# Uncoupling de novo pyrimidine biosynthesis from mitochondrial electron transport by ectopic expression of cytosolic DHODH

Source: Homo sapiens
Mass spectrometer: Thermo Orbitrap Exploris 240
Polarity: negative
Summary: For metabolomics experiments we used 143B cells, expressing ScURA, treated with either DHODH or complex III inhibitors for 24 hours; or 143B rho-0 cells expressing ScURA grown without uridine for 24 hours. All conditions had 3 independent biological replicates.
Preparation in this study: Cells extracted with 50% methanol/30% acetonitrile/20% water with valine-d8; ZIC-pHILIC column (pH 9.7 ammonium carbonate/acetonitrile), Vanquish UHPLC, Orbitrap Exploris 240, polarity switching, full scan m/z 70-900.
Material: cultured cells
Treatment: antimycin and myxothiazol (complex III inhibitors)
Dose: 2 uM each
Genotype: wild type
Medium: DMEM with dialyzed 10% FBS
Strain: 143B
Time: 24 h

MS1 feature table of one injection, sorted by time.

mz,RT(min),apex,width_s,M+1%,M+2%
184.968,20.57,2.1e5,4,-,-
325.184,20.57,1.8e5,8,-,-
312.914,20.60,2.3e5,10,-,-
241.217,20.60,2.2e5,39,-,-
165.041,20.62,2.2e5,4,-,-
61.001,20.63,9.1e5,7,-,-
430.993,20.65,2.0e5,7,-,-
89.043,20.65,1.8e5,6,-,-
294.904,20.68,4.2e5,18,-,-
129.056,20.68,2.4e5,22,-,-
60.009,20.70,2.9e5,97,-,-
157.087,20.70,1.3e5,11,-,-
199.000,20.72,1.7e5,13,-,-
60.987,20.75,7.3e5,12,-,-
128.997,20.75,2.5e5,32,-,-
283.259,20.75,2.1e5,8,-,-
237.134,20.75,2.0e5,17,-,-
80.012,20.75,1.8e5,10,-,-
226.865,20.78,3.4e5,6,-,-
178.903,20.81,2.0e5,21,-,-
143.108,20.81,1.2e5,9,-,-
184.968,20.85,1.6e5,5,-,-
239.140,20.88,2.9e5,68,-,-
87.009,20.91,2.6e5,48,-,-
140.978,20.91,2.5e5,56,-,-
325.184,20.93,2.1e5,10,-,-
253.217,20.96,2.4e5,21,-,-
84.009,20.98,3.0e5,22,-,-
128.997,20.99,2.1e5,7,-,-
310.878,20.99,2.1e5,28,-,-
143.071,20.99,2.1e5,7,-,-
290.029,20.99,1.8e5,12,-,-
238.128,20.99,1.3e5,7,-,-
312.914,21.03,2.4e5,37,-,-
129.056,21.03,2.4e5,45,-,-
80.012,21.06,2.0e5,9,-,-
213.186,21.09,1.3e5,6,-,-
60.986,21.11,7.3e5,19,-,-
61.000,21.11,5.6e5,10,-,-
185.118,21.11,2.2e5,12,-,-
